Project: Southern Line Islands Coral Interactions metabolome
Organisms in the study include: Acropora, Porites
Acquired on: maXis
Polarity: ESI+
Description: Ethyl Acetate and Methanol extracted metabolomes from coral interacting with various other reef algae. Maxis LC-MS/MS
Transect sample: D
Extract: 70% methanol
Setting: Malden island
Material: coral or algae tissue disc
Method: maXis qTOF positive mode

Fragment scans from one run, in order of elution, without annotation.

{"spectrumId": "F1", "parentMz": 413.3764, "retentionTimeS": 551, "msms": [[95.1105,48],[103.0619,44],[105.0966,49],[109.1236,48],[123.1190,65],[133.1317,49],[179.0780,44],[184.1800,45],[185.1835,58],[189.2003,48],[193.0720,44],[226.1815,57],[229.2150,54],[254.2010,44],[261.1019,56],[263.1515,48],[294.2584,52],[295.1912,51],[301.1544,48],[301.2109,100],[302.2191,52],[314.2396,51]]}

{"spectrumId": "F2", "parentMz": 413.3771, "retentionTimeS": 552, "msms": [[91.0807,23],[109.1312,21],[111.1475,20],[121.1352,20],[134.1384,20],[139.0372,19],[145.1345,22],[149.1764,23],[172.0517,20],[189.0655,30],[191.2311,19],[215.1124,19],[219.1600,24],[257.2185,20],[301.2146,100],[302.2303,21],[327.2693,22],[329.2383,20],[345.3398,20],[357.3456,20],[411.2737,20],[413.3750,42]]}

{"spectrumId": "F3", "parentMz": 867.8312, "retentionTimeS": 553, "msms": [[111.1422,18],[211.1460,18],[261.2533,22],[351.2313,17],[363.2736,18],[391.3838,56],[392.4093,32],[393.3971,19],[413.3709,26],[415.4838,19],[474.4782,25],[475.4729,18],[475.5057,26],[477.3812,17],[477.4398,100],[478.4498,48],[480.4740,21],[482.6814,18],[495.4295,56],[496.4397,96],[702.7483,23],[865.8283,38]]}

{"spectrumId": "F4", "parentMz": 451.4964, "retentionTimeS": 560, "msms": [[95.1097,44],[109.1334,55],[111.1093,47],[114.0427,51],[114.1192,100],[121.1344,54],[123.1141,55],[155.1434,47],[171.1115,44],[181.1343,48],[189.2145,54],[211.1184,54],[239.0379,56],[253.2008,46],[255.1874,60],[265.1720,51],[279.2328,51],[291.1946,51],[339.2364,49],[401.4260,47],[449.3433,54],[449.4200,88]]}

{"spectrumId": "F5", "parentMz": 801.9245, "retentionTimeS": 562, "msms": [[97.0941,7],[120.1179,6],[129.1267,6],[146.1467,6],[150.1367,5],[192.1472,6],[194.1756,6],[222.1719,100],[223.1718,12],[240.1870,17],[241.1931,14],[321.4010,6],[334.3249,13],[352.3351,12],[360.3680,5],[389.3563,5],[417.4937,7],[462.5196,5],[463.4318,7],[477.3842,5],[635.9512,5],[799.6904,5]]}

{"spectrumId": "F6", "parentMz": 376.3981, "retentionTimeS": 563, "msms": [[97.0902,60],[109.1292,56],[123.0677,100],[123.1494,57],[124.0811,59],[152.1531,51],[169.1384,64],[176.1181,56],[191.1167,57],[191.1579,53],[191.1937,51],[207.2120,63],[248.1899,51],[261.2195,48],[262.2113,56],[267.0781,56],[334.2610,47],[344.9500,47],[357.4155,60],[357.9237,53],[361.2831,76],[374.2917,49]]}

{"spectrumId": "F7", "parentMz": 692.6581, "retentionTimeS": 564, "msms": [[136.1500,14],[181.1754,13],[184.1264,16],[216.9755,21],[227.0113,21],[229.2584,19],[304.9942,15],[316.2852,14],[317.3127,14],[318.2104,14],[329.2909,16],[345.2422,15],[360.4178,100],[368.3238,14],[500.8902,15],[611.6598,16],[632.6226,15],[635.6322,16],[679.1515,17],[689.7070,22],[690.7178,18],[692.6631,72]]}

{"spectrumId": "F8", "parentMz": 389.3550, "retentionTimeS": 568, "msms": [[123.0125,55],[123.0677,72],[123.1119,58],[144.8598,61],[149.1749,90],[160.1591,61],[191.1194,60],[193.1322,73],[195.1525,63],[201.1455,54],[207.0860,84],[207.1805,54],[221.1756,55],[221.2526,57],[237.1871,79],[277.2043,55],[278.2425,61],[279.1962,57],[317.7276,60],[319.2516,75],[387.3049,60],[387.3535,100]]}

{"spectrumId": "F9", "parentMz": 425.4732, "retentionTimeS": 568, "msms": [[107.1133,6],[109.1312,5],[135.1520,6],[151.1114,5],[151.1873,6],[153.0925,5],[159.1557,6],[177.2160,5],[179.1596,8],[181.0308,6],[181.1352,8],[187.2047,5],[199.2024,5],[237.1705,5],[242.9715,5],[246.9247,6],[255.2510,5],[277.2109,7],[337.2925,6],[366.4543,6],[423.3443,6],[425.4714,100]]}

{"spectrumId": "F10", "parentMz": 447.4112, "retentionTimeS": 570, "msms": [[117.1004,16],[135.0398,12],[163.1555,13],[167.0918,12],[171.1558,12],[176.0008,12],[204.2031,11],[227.1482,12],[243.1639,13],[247.2720,11],[263.1577,11],[265.2304,14],[279.2261,17],[307.2322,11],[313.2060,13],[359.3567,11],[385.3979,13],[388.3873,11],[445.4093,17],[445.4226,26],[445.4818,34],[447.4081,100]]}

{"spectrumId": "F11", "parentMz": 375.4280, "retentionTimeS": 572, "msms": [[121.1432,79],[123.0753,63],[126.9376,68],[133.1222,53],[144.1276,55],[150.1300,100],[166.1002,57],[175.0815,61],[179.1423,53],[195.1441,56],[207.0946,51],[217.1240,48],[237.2032,73],[247.9328,68],[257.2903,47],[275.1897,68],[314.2813,48],[317.2560,65],[319.2693,55],[331.2914,60],[341.2888,47],[373.3231,56]]}

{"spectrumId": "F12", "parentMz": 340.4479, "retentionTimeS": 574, "msms": [[111.1051,73],[114.1128,82],[116.1374,75],[121.1300,100],[123.1141,82],[135.1254,88],[149.1700,18],[161.1684,53],[193.2137,25],[199.1940,24],[210.1304,59],[275.1930,73],[279.7852,43]]}

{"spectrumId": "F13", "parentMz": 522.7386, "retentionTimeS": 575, "msms": [[90.9155,9],[163.1568,14],[190.1727,15],[191.1574,16],[204.2002,10],[232.1964,12],[235.2432,11],[248.9180,10],[250.2068,50],[251.1873,10],[251.2183,11],[269.1967,10],[278.2138,30],[279.2170,17],[391.3131,11],[408.3832,16],[409.3884,11],[464.6534,10],[519.4437,10],[519.5204,15],[520.5398,35],[522.7371,100]]}

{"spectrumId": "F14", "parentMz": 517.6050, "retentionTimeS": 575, "msms": [[116.1010,10],[130.1625,9],[163.1937,9],[175.0815,9],[184.9403,10],[191.1576,15],[208.1882,13],[235.2005,10],[250.2091,98],[251.1778,10],[278.2157,17],[283.1312,10],[289.3104,12],[408.3777,28],[457.5185,29],[514.6700,13],[515.3779,17],[515.4642,17],[515.5701,30],[515.5794,37],[515.6702,25],[517.6080,100]]}

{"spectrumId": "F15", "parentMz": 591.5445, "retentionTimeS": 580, "msms": [[195.1169,8],[211.1169,21],[213.1282,13],[224.1546,8],[229.1362,8],[333.3778,11],[391.3761,8],[448.5094,7],[474.4254,8],[477.4408,9],[479.3862,14],[480.4085,9],[492.7005,7],[531.5029,25],[588.5852,11],[588.6518,7],[589.4962,8],[589.6027,10],[589.6314,8],[589.6487,13],[589.6639,12],[591.5464,100]]}

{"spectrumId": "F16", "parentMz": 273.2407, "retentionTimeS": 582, "msms": [[113.0881,100],[120.1157,42],[125.1298,73],[141.1088,54],[163.1937,75],[176.1841,77],[185.1623,50],[186.1414,79],[226.1557,73]]}

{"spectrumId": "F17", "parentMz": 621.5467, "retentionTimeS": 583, "msms": [[111.1484,39],[123.1514,44],[135.1525,62],[139.1548,35],[227.0604,38],[268.0451,37],[293.2444,39],[323.2154,47],[345.4202,35],[417.4016,38],[430.4766,38],[435.3594,35],[447.4575,37],[462.4929,39],[506.5430,45],[551.5558,38],[562.5204,37],[597.9439,39],[618.6639,68],[619.2495,42],[619.5667,100],[619.6490,49]]}

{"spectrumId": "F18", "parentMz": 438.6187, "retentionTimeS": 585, "msms": [[107.1084,67],[109.1385,71],[165.2164,61],[179.1586,59],[195.1141,76],[203.2350,74],[209.0794,61],[239.0331,59],[239.1623,73],[267.1938,65],[281.2174,64],[285.3482,59],[301.2631,62],[315.2623,70],[315.2906,61],[351.3340,62],[358.4058,68],[369.3636,92],[394.3948,62],[424.4312,67],[436.3749,100],[436.4343,70]]}

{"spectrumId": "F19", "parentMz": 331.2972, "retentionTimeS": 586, "msms": [[106.0967,69],[107.1202,77],[109.1424,81],[120.1124,67],[193.1339,100],[201.2336,62],[211.8400,69],[227.1668,67],[231.2169,73],[235.1744,77],[241.2078,35],[273.2408,48],[314.2708,79],[329.2444,87]]}

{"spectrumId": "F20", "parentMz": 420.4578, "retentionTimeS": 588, "msms": [[105.1394,59],[109.1341,53],[114.1215,48],[122.0943,70],[149.1059,58],[153.0989,50],[156.8330,60],[159.0167,60],[163.1979,49],[178.1440,54],[216.9772,51],[229.1137,50],[245.7814,54],[251.2023,100],[307.3140,55],[318.3003,49],[319.2420,49],[330.2827,49],[331.3616,54],[334.3102,53],[363.3422,56],[401.4370,50]]}

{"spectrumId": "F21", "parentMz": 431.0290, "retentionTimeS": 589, "msms": [[124.1498,35],[131.9352,30],[137.0922,26],[159.0047,100],[165.1319,25],[184.9484,24],[289.2461,35],[320.2766,24],[334.2834,32],[357.3139,29],[357.3403,24],[371.2558,24],[373.4066,26],[375.4271,27],[386.2620,41],[413.3213,28],[416.3944,29],[425.3739,24],[429.3241,26],[429.3652,34],[429.4162,56],[429.4487,65]]}

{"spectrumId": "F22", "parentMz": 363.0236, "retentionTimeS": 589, "msms": [[123.0719,14],[137.0946,16],[159.0064,60],[161.0597,13],[166.0899,15],[194.1417,13],[207.1891,15],[227.0115,22],[232.2791,13],[235.1547,15],[235.1876,16],[264.2264,13],[265.1753,16],[275.2657,15],[303.2328,14],[307.2357,14],[345.2608,15],[348.3149,16],[355.7279,14],[361.2590,15],[361.3276,78],[361.3691,100]]}

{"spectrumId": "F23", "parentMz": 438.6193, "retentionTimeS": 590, "msms": [[90.9990,73],[100.1022,73],[123.0721,75],[125.1098,85],[137.1715,100],[149.1773,80],[185.9405,84],[189.0694,80],[213.0722,84],[230.0940,87],[233.1414,87],[251.2189,82],[293.2681,82],[295.1937,85],[322.2888,80],[351.2670,80],[361.3587,85],[389.3233,87],[405.2997,76],[418.3992,75],[419.3141,82],[436.4232,78]]}

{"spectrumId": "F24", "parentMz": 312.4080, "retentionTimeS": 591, "msms": [[50.9518,55],[107.1133,63],[121.1322,100],[124.1543,88],[149.0923,69],[171.1454,84],[175.0789,59],[181.1299,69],[185.1732,41],[191.1387,73],[218.2371,78],[235.1517,59],[253.2072,80],[297.2423,78]]}

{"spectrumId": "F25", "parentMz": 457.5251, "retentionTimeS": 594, "msms": [[109.1333,37],[171.1844,35],[187.1993,37],[211.2023,35],[215.1809,38],[231.2730,36],[247.1937,33],[259.2256,45],[265.1785,40],[271.3170,44],[315.2489,39],[371.3401,49],[375.4248,34],[391.3052,63],[391.4273,40],[401.3721,34],[401.3846,44],[403.4265,33],[454.6686,37],[454.9058,38],[455.4537,48],[457.5260,100]]}

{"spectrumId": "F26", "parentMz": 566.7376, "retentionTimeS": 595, "msms": [[109.1313,12],[159.0049,39],[217.1145,13],[227.0133,68],[293.2983,13],[299.0119,16],[321.2460,13],[377.3478,14],[391.0927,13],[477.5327,13],[503.5405,14],[511.5764,13],[520.7209,100],[521.7314,61],[522.7979,14],[536.0288,12],[548.7270,32],[549.7261,17],[563.5281,30],[563.6229,16],[564.5366,19],[566.7311,17]]}

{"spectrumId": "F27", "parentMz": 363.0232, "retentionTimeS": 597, "msms": [[100.1032,13],[104.9908,13],[154.0931,15],[155.9071,14],[159.0055,38],[161.0629,15],[193.1520,15],[217.1468,14],[221.2282,13],[227.0113,19],[231.1301,13],[248.2458,15],[249.1805,15],[286.2238,15],[295.2686,13],[303.2265,15],[312.3116,13],[318.2669,15],[361.2553,22],[361.3042,35],[361.3287,36],[361.3641,100]]}

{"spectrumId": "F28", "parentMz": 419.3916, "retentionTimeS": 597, "msms": [[111.1524,30],[127.1520,28],[151.1570,27],[183.1168,27],[274.2523,29],[291.1003,42],[291.3041,28],[298.2895,34],[321.2960,31],[321.3316,30],[323.1718,33],[333.2944,28],[357.3590,30],[359.3144,28],[359.3655,40],[371.1982,44],[371.3554,30],[417.2990,37],[417.3735,36],[417.3848,78],[417.4173,33],[419.3924,100]]}

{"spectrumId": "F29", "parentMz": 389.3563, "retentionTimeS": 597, "msms": [[109.1282,14],[123.0815,17],[123.1153,17],[149.0673,12],[151.1301,15],[153.1630,14],[156.1557,16],[165.1259,14],[193.1342,13],[233.2168,12],[239.9182,12],[271.2280,12],[277.1806,16],[287.2276,16],[288.2242,12],[301.2879,13],[305.2464,12],[331.2223,13],[331.3129,12],[343.2920,13],[387.3331,14],[389.3598,100]]}

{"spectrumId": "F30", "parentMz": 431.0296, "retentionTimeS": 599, "msms": [[109.1305,11],[142.8443,11],[147.1536,10],[159.0078,77],[175.0836,13],[190.9759,12],[216.1657,11],[227.0139,100],[239.1855,11],[246.1588,11],[267.2082,11],[303.1709,11],[325.2404,11],[335.3069,11],[349.3415,13],[361.3517,11],[361.4161,17],[387.1474,11],[390.4785,25],[429.3870,36],[429.4175,24],[429.4628,18]]}
